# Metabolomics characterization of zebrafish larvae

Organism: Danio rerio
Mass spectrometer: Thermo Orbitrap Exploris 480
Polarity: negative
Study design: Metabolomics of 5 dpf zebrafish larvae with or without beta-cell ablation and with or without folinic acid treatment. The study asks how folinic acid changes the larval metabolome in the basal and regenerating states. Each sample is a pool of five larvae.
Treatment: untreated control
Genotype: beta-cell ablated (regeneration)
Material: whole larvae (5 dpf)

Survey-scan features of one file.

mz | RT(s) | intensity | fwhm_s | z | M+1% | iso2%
237.008 | 437 | 1.4e5 | 3 | - | - | -
402.020 | 437 | 1.2e5 | 3 | - | - | -
246.118 | 437 | 1.2e5 | 5 | - | - | -
412.040 | 437 | 1.1e5 | 3 | - | - | -
368.059 | 437 | 1.1e5 | 5 | - | - | -
362.013 | 437 | 9.2e4 | 3 | - | - | -
506.057 | 437 | 9.1e4 | 3 | - | - | -
336.058 | 437 | 8.7e4 | 3 | - | - | -
450.217 | 437 | 5.6e4 | 3 | - | - | -
154.975 | 438 | 3.3e5 | 6 | - | - | -
325.068 | 438 | 2.8e5 | 3 | - | - | -
358.084 | 438 | 2.1e5 | 4 | - | - | -
268.983 | 438 | 1.4e5 | 3 | - | - | -
352.064 | 439 | 5.7e5 | 5 | - | - | -
140.987 | 439 | 4.1e5 | 6 | - | - | -
481.014 | 439 | 2.0e5 | 3 | - | - | -
187.092 | 439 | 6.4e5 | 5 | - | - | -
193.035 | 439 | 5.6e5 | 6 | - | - | -
416.075 | 439 | 5.5e5 | 5 | - | - | -
432.030 | 439 | 5.0e5 | 4 | - | - | -
367.955 | 439 | 4.8e5 | 5 | - | - | -
285.069 | 439 | 3.6e5 | 3 | - | - | -
93.009 | 439 | 3.5e5 | 9 | - | - | -
491.055 | 439 | 3.0e5 | 3 | - | - | -
628.113 | 439 | 3.0e5 | 4 | - | - | -
78.957 | 439 | 2.2e5 | 3 | - | - | -
515.055 | 439 | 2.0e5 | 3 | - | - | -
347.039 | 439 | 1.9e5 | 4 | - | - | -
211.039 | 439 | 1.4e5 | 5 | - | - | -
285.114 | 440 | 6.2e5 | 3 | - | - | -
285.973 | 440 | 5.0e5 | 9 | - | - | -
154.064 | 440 | 4.7e5 | 5 | - | - | -
336.131 | 440 | 3.8e5 | 7 | 2 | 53 | -
673.269 | 440 | 3.4e5 | 4 | - | - | -
186.992 | 440 | 3.0e5 | 8 | - | - | -
529.135 | 440 | 2.6e5 | 4 | - | - | -
133.046 | 440 | 2.1e5 | 4 | - | - | -
517.112 | 440 | 2.1e5 | 3 | - | - | -
254.959 | 440 | 1.8e5 | 4 | - | - | -
233.025 | 440 | 1.5e5 | 3 | - | - | -
326.989 | 441 | 4.8e5 | 5 | - | - | -
730.077 | 441 | 4.1e5 | 4 | - | - | -
215.033 | 441 | 3.7e5 | 5 | - | - | -
147.043 | 441 | 3.7e5 | 5 | - | - | -
332.006 | 441 | 3.5e5 | 5 | - | - | -
324.094 | 441 | 3.2e5 | 4 | - | - | -
314.905 | 441 | 2.6e5 | 9 | - | - | -
637.057 | 441 | 1.7e5 | 3 | - | - | -
266.005 | 441 | 1.2e5 | 5 | - | - | -
211.026 | 441 | 6.0e5 | 5 | - | - | -
509.065 | 441 | 5.1e5 | 5 | - | - | -
581.089 | 441 | 4.8e5 | 6 | - | - | -
390.092 | 441 | 3.9e5 | 5 | - | - | -
118.041 | 441 | 3.9e5 | 9 | - | - | -
105.038 | 441 | 3.8e5 | 8 | - | - | -
714.995 | 441 | 3.7e5 | 3 | - | - | -
632.100 | 441 | 3.6e5 | 3 | - | - | -
184.073 | 441 | 3.6e5 | 6 | - | - | -
74.024 | 441 | 3.5e5 | 6 | - | - | -
531.098 | 441 | 3.5e5 | 3 | - | - | -
332.123 | 441 | 3.5e5 | 4 | - | - | -
427.965 | 441 | 3.3e5 | 3 | - | - | -
285.058 | 441 | 3.2e5 | 7 | - | - | -
131.035 | 441 | 3.1e5 | 7 | - | - | -
828.053 | 441 | 2.9e5 | 3 | - | - | -
326.109 | 441 | 2.7e5 | 2 | - | - | -
381.638 | 441 | 2.6e5 | 3 | - | - | -
387.972 | 441 | 2.5e5 | 3 | - | - | -
195.951 | 441 | 2.0e5 | 8 | - | - | -
601.936 | 441 | 2.0e5 | 3 | - | - | -
103.015 | 441 | 1.5e5 | 35 | - | - | -
96.995 | 441 | 1.3e5 | 11 | - | - | -
96.966 | 442 | 5.2e5 | 5 | - | - | -
523.999 | 442 | 4.6e5 | 7 | - | - | -
167.066 | 442 | 4.6e5 | 6 | - | - | -
123.048 | 442 | 3.5e5 | 6 | - | - | -
475.143 | 442 | 3.4e5 | 9 | - | - | -
196.062 | 442 | 3.1e5 | 4 | - | - | -
149.046 | 442 | 3.0e5 | 6 | - | - | -
216.051 | 442 | 2.7e5 | 6 | - | - | -
149.055 | 442 | 2.7e5 | 7 | - | - | -
440.038 | 442 | 2.6e5 | 7 | - | - | -
227.079 | 442 | 1.6e5 | 5 | - | - | -
226.057 | 442 | 1.4e5 | 6 | - | - | -
709.125 | 443 | 5.3e5 | 4 | - | - | -
807.102 | 443 | 4.2e5 | 5 | - | - | -
289.986 | 443 | 2.7e5 | 5 | - | - | -
397.103 | 443 | 2.7e5 | 5 | - | - | -
257.142 | 443 | 2.5e5 | 10 | - | - | -
429.163 | 443 | 2.3e5 | 5 | - | - | -
226.177 | 443 | 1.6e5 | 9 | - | - | -
175.946 | 443 | 1.5e5 | 15 | - | - | -
75.535 | 443 | 5.3e5 | 3 | - | - | -
402.099 | 443 | 4.3e5 | 4 | - | - | -
238.128 | 443 | 3.5e5 | 5 | - | - | -
511.164 | 443 | 3.2e5 | 3 | - | - | -
286.129 | 443 | 2.7e5 | 5 | - | - | -
491.138 | 443 | 2.6e5 | 3 | - | - | -
694.042 | 443 | 2.6e5 | 5 | - | - | -
604.274 | 443 | 2.5e5 | 3 | - | - | -
324.117 | 443 | 2.4e5 | 5 | - | - | -
196.941 | 443 | 2.3e5 | 7 | - | - | -
198.918 | 443 | 1.4e5 | 10 | - | - | -
197.102 | 444 | 4.2e5 | 6 | - | - | -
642.090 | 444 | 1.9e5 | 5 | - | - | -
289.010 | 445 | 6.0e5 | 3 | - | - | -
137.041 | 445 | 5.7e5 | 3 | - | - | -
227.104 | 445 | 4.3e5 | 7 | - | - | -
196.923 | 445 | 4.1e5 | 3 | - | - | -
142.975 | 445 | 3.8e5 | 6 | - | - | -
400.652 | 445 | 3.7e5 | 3 | - | - | -
88.040 | 445 | 3.6e5 | 6 | - | - | -
360.141 | 445 | 3.3e5 | 7 | - | - | -
383.147 | 445 | 2.8e5 | 3 | - | - | -
554.619 | 445 | 2.7e5 | 3 | - | - | -
97.959 | 445 | 2.6e5 | 7 | - | - | -
236.023 | 445 | 2.1e5 | 6 | - | - | -
242.123 | 445 | 2.1e5 | 3 | - | - | -
535.084 | 445 | 2.0e5 | 3 | - | - | -
275.088 | 445 | 1.8e5 | 3 | - | - | -
174.942 | 445 | 1.2e5 | 3 | - | - | -
75.009 | 445 | 1.2e5 | 46 | - | - | -
390.900 | 445 | 5.7e5 | 4 | - | - | -
596.067 | 445 | 5.6e5 | 5 | - | - | -
283.070 | 445 | 4.9e5 | 3 | - | - | -
258.038 | 445 | 4.3e5 | 2 | - | - | -
186.965 | 445 | 4.1e5 | 3 | - | - | -
572.114 | 445 | 3.9e5 | 3 | - | - | -
669.206 | 445 | 3.7e5 | 3 | - | - | -
618.712 | 445 | 3.7e5 | 3 | - | - | -
351.091 | 445 | 3.7e5 | 3 | - | - | -
562.165 | 445 | 3.6e5 | 3 | - | - | -
367.086 | 445 | 3.4e5 | 5 | - | - | -
287.129 | 445 | 3.3e5 | 3 | - | - | -
241.012 | 445 | 3.0e5 | 3 | - | - | -
247.057 | 445 | 2.9e5 | 3 | - | - | -
247.093 | 445 | 2.7e5 | 3 | - | - | -
209.030 | 445 | 2.6e5 | 9 | - | - | -
668.704 | 445 | 1.9e5 | 3 | - | - | -
317.085 | 445 | 1.9e5 | 3 | - | - | -
275.017 | 445 | 1.8e5 | 4 | - | - | -
579.027 | 446 | 5.8e5 | 3 | - | - | -
414.034 | 446 | 5.4e5 | 4 | - | - | -
266.055 | 446 | 5.2e5 | 4 | - | - | -
216.928 | 446 | 4.1e5 | 6 | - | - | -
770.117 | 446 | 4.0e5 | 3 | - | - | -
246.073 | 446 | 3.6e5 | 3 | - | - | -
377.070 | 446 | 3.5e5 | 4 | - | - | -
413.015 | 446 | 3.2e5 | 4 | - | - | -
232.902 | 446 | 2.8e5 | 7 | - | - | -
274.104 | 446 | 2.8e5 | 3 | - | - | -
333.062 | 446 | 2.6e5 | 3 | - | - | -
742.067 | 446 | 2.2e5 | 3 | - | - | -
362.051 | 446 | 1.7e5 | 3 | - | - | -
604.070 | 446 | 1.7e5 | 3 | - | - | -
330.880 | 446 | 1.5e5 | 8 | - | - | -
294.030 | 446 | 1.3e5 | 2 | - | - | -
688.146 | 446 | 1.3e5 | 6 | - | - | -
265.051 | 446 | 1.2e5 | 3 | - | - | -
313.995 | 446 | 1.1e5 | 6 | - | - | -
540.054 | 447 | 5.4e5 | 4 | - | - | -
787.125 | 447 | 5.4e5 | 3 | - | - | -
233.078 | 447 | 5.2e5 | 3 | - | - | -
689.149 | 447 | 4.8e5 | 4 | - | - | -
387.010 | 447 | 3.2e5 | 3 | - | - | -
314.893 | 447 | 3.1e5 | 3 | - | - | -
318.143 | 447 | 3.0e5 | 5 | - | - | -
344.005 | 447 | 2.9e5 | 6 | - | - | -
321.087 | 447 | 2.5e5 | 3 | - | - | -
886.105 | 447 | 2.5e5 | 3 | - | - | -
254.123 | 447 | 2.4e5 | 3 | - | - | -
184.002 | 447 | 2.4e5 | 5 | - | - | -
769.114 | 447 | 2.3e5 | 3 | - | - | -
267.962 | 447 | 2.2e5 | 5 | - | - | -
454.976 | 447 | 2.2e5 | 4 | - | - | -
296.057 | 447 | 2.0e5 | 4 | - | - | -
559.087 | 447 | 2.0e5 | 3 | - | - | -
492.007 | 447 | 1.7e5 | 4 | - | - | -
269.063 | 447 | 1.6e5 | 3 | - | - | -
368.584 | 447 | 1.6e5 | 3 | - | - | -
115.040 | 447 | 1.4e5 | 66 | - | - | -
305.974 | 447 | 1.1e5 | 3 | - | - | -
199.001 | 447 | 9.3e4 | 6 | - | - | -
203.015 | 447 | 8.3e4 | 4 | - | - | -
603.965 | 447 | 4.0e5 | 5 | - | - | -
205.989 | 447 | 1.3e5 | 3 | - | - | -
382.114 | 447 | 1.2e5 | 6 | - | - | -
129.056 | 447 | 7.8e4 | 16 | - | - | -
361.452 | 448 | 5.5e5 | 5 | 2 | 31 | -
442.017 | 448 | 4.5e5 | 6 | - | - | -
217.083 | 448 | 4.4e5 | 5 | - | - | -
723.912 | 448 | 2.8e5 | 4 | - | - | -
276.937 | 448 | 2.6e5 | 5 | - | - | -
260.089 | 448 | 2.5e5 | 3 | - | - | -
319.044 | 448 | 2.2e5 | 3 | - | - | -
358.066 | 448 | 2.0e5 | 4 | - | - | -
191.067 | 448 | 1.5e5 | 4 | - | - | -
240.107 | 448 | 1.5e5 | 3 | - | - | -
415.046 | 448 | 1.4e5 | 3 | - | - | -
262.032 | 448 | 1.3e5 | 5 | - | - | -
178.960 | 448 | 1.2e5 | 5 | - | - | -
329.938 | 448 | 1.2e5 | 7 | - | - | -
278.489 | 448 | 9.2e4 | 5 | - | - | -
135.042 | 448 | 7.5e4 | 5 | - | - | -
376.023 | 448 | 6.6e4 | 5 | - | - | -
292.488 | 449 | 4.9e5 | 5 | - | - | -
98.974 | 449 | 3.7e5 | 3 | - | - | -
520.005 | 449 | 3.5e5 | 5 | - | - | -
238.981 | 449 | 3.2e5 | 5 | - | - | -
219.023 | 449 | 3.1e5 | 5 | - | - | -
319.973 | 449 | 3.0e5 | 4 | - | - | -
302.452 | 449 | 2.6e5 | 5 | 2 | 33 | -
264.039 | 449 | 2.6e5 | 5 | - | - | -
320.453 | 449 | 2.2e5 | 5 | - | - | -
270.985 | 449 | 2.1e5 | 5 | - | - | -
294.486 | 449 | 2.0e5 | 5 | - | - | -
254.959 | 449 | 2.0e5 | 7 | - | - | -
393.490 | 449 | 1.6e5 | 3 | - | - | -
300.995 | 449 | 1.3e5 | 4 | - | - | -
144.049 | 449 | 1.3e5 | 7 | - | - | -
280.949 | 449 | 1.2e5 | 4 | 2 | 48 | -
272.110 | 449 | 1.2e5 | 5 | - | - | -
280.451 | 449 | 1.2e5 | 7 | - | - | -
291.986 | 449 | 1.1e5 | 4 | - | - | -
411.109 | 449 | 1.1e5 | 5 | - | - | -
278.951 | 449 | 1.1e5 | 3 | - | - | -
445.097 | 449 | 1.1e5 | 4 | - | - | -
219.062 | 449 | 9.6e4 | 3 | - | - | -
95.025 | 449 | 9.4e4 | 6 | - | - | -
221.966 | 449 | 8.5e4 | 4 | - | - | -
327.941 | 449 | 7.2e4 | 3 | - | - | -
342.071 | 449 | 6.2e4 | 4 | - | - | -
126.499 | 449 | 5.9e4 | 3 | - | - | -
90.995 | 449 | 5.4e4 | 11 | - | - | -
108.013 | 449 | 6.0e5 | 5 | - | - | -
516.973 | 449 | 4.8e5 | 4 | 2 | 38 | -
196.895 | 449 | 3.9e5 | 8 | - | - | -
198.983 | 449 | 3.8e5 | 5 | - | - | -
264.474 | 449 | 2.8e5 | 4 | - | - | -
135.030 | 449 | 2.4e5 | 4 | - | - | -
565.961 | 449 | 2.0e5 | 3 | - | - | -
104.043 | 449 | 1.9e5 | 15 | - | - | -
255.233 | 449 | 1.9e5 | 22 | 1 | 27 | -
121.033 | 449 | 1.8e5 | 15 | - | - | -
169.995 | 449 | 1.0e5 | 11 | - | - | -
136.024 | 449 | 1.0e5 | 15 | - | - | -
337.054 | 449 | 1.0e5 | 5 | - | - | -
99.009 | 449 | 9.7e4 | 20 | - | - | -
631.564 | 449 | 9.7e4 | 4 | - | - | -
532.445 | 449 | 9.4e4 | 3 | - | - | -
115.004 | 449 | 9.1e4 | 16 | - | - | -
602.998 | 449 | 9.0e4 | 3 | - | - | -
294.467 | 449 | 6.1e4 | 3 | - | - | -
143.071 | 449 | 5.6e4 | 13 | - | - | -
85.004 | 450 | 6.0e5 | 6 | - | - | -
445.053 | 450 | 5.7e5 | 3 | 1 | 13 | -
312.083 | 450 | 4.9e5 | 3 | - | - | -
212.085 | 450 | 4.8e5 | 3 | - | - | -
635.188 | 450 | 4.5e5 | 4 | - | - | -
111.009 | 450 | 4.1e5 | 9 | - | - | -
639.190 | 450 | 3.9e5 | 3 | - | - | -
318.591 | 450 | 3.8e5 | 5 | - | - | -
301.475 | 450 | 3.5e5 | 5 | - | - | -
623.166 | 450 | 3.1e5 | 4 | - | - | -
638.189 | 450 | 2.6e5 | 3 | - | - | -
165.040 | 450 | 2.6e5 | 9 | - | - | -
316.589 | 450 | 2.3e5 | 5 | - | - | -
735.170 | 450 | 2.2e5 | 3 | - | - | -
202.120 | 450 | 2.2e5 | 11 | - | - | -
346.054 | 450 | 2.0e5 | 4 | - | - | -
196.994 | 450 | 2.0e5 | 3 | - | - | -
269.089 | 450 | 1.9e5 | 5 | - | - | -
582.575 | 450 | 1.8e5 | 4 | - | - | -
338.989 | 450 | 1.8e5 | 7 | - | - | -
569.551 | 450 | 1.7e5 | 3 | 2 | 64 | -
260.000 | 450 | 1.6e5 | 5 | - | - | -
172.958 | 450 | 1.5e5 | 9 | - | - | -
300.455 | 450 | 1.4e5 | 6 | - | - | -
187.010 | 450 | 1.4e5 | 9 | - | - | -
310.578 | 450 | 1.4e5 | 3 | - | - | -
272.089 | 450 | 1.2e5 | 3 | - | - | -
70.800 | 450 | 1.2e5 | 4 | - | - | -
207.015 | 450 | 1.2e5 | 5 | - | - | -
651.210 | 450 | 1.1e5 | 3 | - | - | -
634.185 | 450 | 1.0e5 | 3 | - | - | -
357.104 | 450 | 1.0e5 | 5 | - | - | -
129.019 | 450 | 1.0e5 | 16 | - | - | -
543.944 | 450 | 1.0e5 | 4 | - | - | -
527.970 | 450 | 9.8e4 | 5 | - | - | -
255.039 | 450 | 9.4e4 | 6 | - | - | -
248.023 | 450 | 9.1e4 | 4 | - | - | -
234.914 | 450 | 9.0e4 | 10 | - | - | -
334.027 | 450 | 8.5e4 | 2 | - | - | -
187.109 | 450 | 8.0e4 | 2 | - | - | -
576.063 | 450 | 7.9e4 | 3 | - | - | -
119.017 | 450 | 7.8e4 | 14 | - | - | -
332.135 | 450 | 7.1e4 | 3 | - | - | -
396.575 | 450 | 6.7e4 | 14 | - | - | -
524.482 | 450 | 6.6e4 | 4 | - | - | -
478.004 | 450 | 6.4e4 | 5 | - | - | -
418.584 | 450 | 6.1e4 | 5 | - | - | -
339.541 | 450 | 5.4e4 | 3 | - | - | -
310.003 | 451 | 1.9e5 | 4 | - | - | -
333.029 | 451 | 1.4e5 | 4 | - | - | -
147.030 | 451 | 1.4e5 | 15 | - | - | -
480.135 | 451 | 1.1e5 | 4 | - | - | -
252.924 | 451 | 8.2e4 | 6 | - | - | -
643.089 | 451 | 7.1e4 | 40 | - | - | -
91.044 | 451 | 2.0e5 | 5 | - | - | -
205.035 | 451 | 8.5e4 | 16 | - | - | -
373.102 | 451 | 7.7e4 | 4 | - | - | -
196.073 | 451 | 7.1e4 | 9 | - | - | -
144.067 | 451 | 6.3e4 | 3 | - | - | -
188.035 | 451 | 5.9e4 | 4 | - | - | -
240.977 | 452 | 4.2e5 | 5 | - | - | -
300.950 | 452 | 2.4e5 | 6 | - | - | -
271.070 | 452 | 2.3e5 | 5 | - | - | -
112.052 | 452 | 2.2e5 | 15 | - | - | -
246.489 | 452 | 1.9e5 | 4 | - | - | -
307.998 | 452 | 1.8e5 | 4 | - | - | -
329.010 | 452 | 1.5e5 | 4 | - | - | -
886.211 | 452 | 1.4e5 | 5 | - | - | -
288.052 | 452 | 1.1e5 | 4 | - | - | -
885.827 | 452 | 9.9e4 | 4 | - | - | -
306.462 | 452 | 8.7e4 | 4 | - | - | -
105.019 | 452 | 8.2e4 | 15 | - | - | -
347.121 | 452 | 7.6e4 | 3 | - | - | -
457.085 | 452 | 6.7e4 | 4 | - | - | -
349.054 | 452 | 6.7e4 | 3 | - | - | -
768.127 | 452 | 5.6e4 | 4 | - | - | -
116.035 | 452 | 5.5e4 | 5 | - | - | -
166.088 | 453 | 5.4e5 | 4 | - | - | -
273.465 | 453 | 4.5e5 | 5 | 2 | 27 | -
350.107 | 453 | 4.2e5 | 4 | - | - | -
189.052 | 453 | 3.0e5 | 4 | - | - | -
251.962 | 453 | 2.6e5 | 4 | 2 | 25 | -
278.976 | 453 | 2.3e5 | 3 | - | - | -
365.135 | 453 | 1.9e5 | 5 | - | - | -
886.289 | 453 | 1.9e5 | 2 | - | - | -
265.068 | 453 | 1.8e5 | 4 | - | - | -
281.972 | 453 | 1.8e5 | 4 | - | - | -
886.058 | 453 | 1.7e5 | 4 | - | - | -
159.077 | 453 | 1.6e5 | 6 | - | - | -
659.028 | 453 | 1.6e5 | 5 | - | - | -
492.983 | 453 | 1.5e5 | 5 | - | - | -
291.167 | 453 | 1.4e5 | 3 | - | - | -
885.978 | 453 | 1.3e5 | 5 | - | - | -
261.132 | 453 | 1.3e5 | 4 | - | - | -
250.021 | 453 | 1.1e5 | 5 | - | - | -
564.952 | 453 | 1.1e5 | 6 | - | - | -
359.109 | 453 | 9.8e4 | 3 | - | - | -
337.082 | 453 | 9.4e4 | 3 | - | - | -
261.109 | 453 | 9.3e4 | 3 | - | - | -
257.474 | 453 | 9.0e4 | 5 | - | - | -
349.104 | 453 | 9.0e4 | 3 | - | - | -
505.459 | 453 | 8.8e4 | 3 | - | - | -
265.995 | 453 | 8.4e4 | 4 | - | - | -
166.095 | 453 | 8.1e4 | 3 | - | - | -
272.074 | 453 | 8.1e4 | 5 | - | - | -
274.464 | 453 | 7.2e4 | 4 | - | - | -
165.085 | 453 | 6.8e4 | 5 | - | - | -
310.030 | 453 | 6.7e4 | 3 | - | - | -
317.110 | 453 | 6.2e4 | 5 | - | - | -
886.134 | 453 | 2.0e5 | 5 | - | - | -
258.075 | 453 | 1.8e5 | 5 | - | - | -
206.103 | 453 | 1.2e5 | 4 | - | - | -
289.961 | 453 | 8.2e4 | 6 | - | - | -
85.004 | 454 | 6.3e5 | 4 | - | - | -
220.119 | 454 | 2.5e5 | 5 | - | - | -
203.104 | 454 | 1.6e5 | 5 | - | - | -
885.906 | 454 | 1.2e5 | 5 | - | - | -
318.965 | 454 | 1.1e5 | 3 | - | - | -
355.088 | 454 | 1.1e5 | 5 | - | - | -
212.065 | 454 | 9.6e4 | 5 | - | - | -
111.020 | 454 | 8.0e4 | 13 | - | - | -
481.977 | 455 | 6.2e5 | 5 | - | - | -
287.125 | 455 | 4.8e5 | 5 | 1 | 14 | -
402.011 | 455 | 2.4e5 | 5 | - | - | -
74.025 | 455 | 1.5e5 | 3 | - | - | -
281.480 | 455 | 1.4e5 | 5 | 2 | 33 | -
117.046 | 455 | 1.1e5 | 66 | - | - | -
256.902 | 455 | 8.3e4 | 12 | - | - | -
341.076 | 455 | 4.0e5 | 4 | - | - | -
494.000 | 455 | 1.6e5 | 4 | - | - | -
307.981 | 455 | 1.4e5 | 6 | - | - | -
272.973 | 455 | 1.1e5 | 4 | - | - | -
334.436 | 455 | 6.9e4 | 10 | - | - | -
240.485 | 455 | 6.1e4 | 4 | - | - | -
810.309 | 456 | 1.6e5 | 5 | 2 | 129 | -
486.221 | 456 | 1.6e5 | 3 | - | - | -
217.989 | 456 | 1.3e5 | 5 | - | - | -
321.060 | 456 | 1.3e5 | 11 | - | - | -
289.115 | 456 | 1.3e5 | 5 | - | - | -
195.114 | 456 | 1.0e5 | 4 | - | - | -
149.072 | 456 | 9.3e4 | 5 | - | - | -
809.807 | 456 | 8.6e4 | 4 | - | - | -
513.315 | 456 | 8.3e4 | 5 | - | - | -
202.091 | 456 | 5.9e4 | 7 | - | - | -
191.034 | 456 | 5.5e4 | 14 | - | - | -
88.988 | 457 | 3.9e5 | 3 | - | - | -
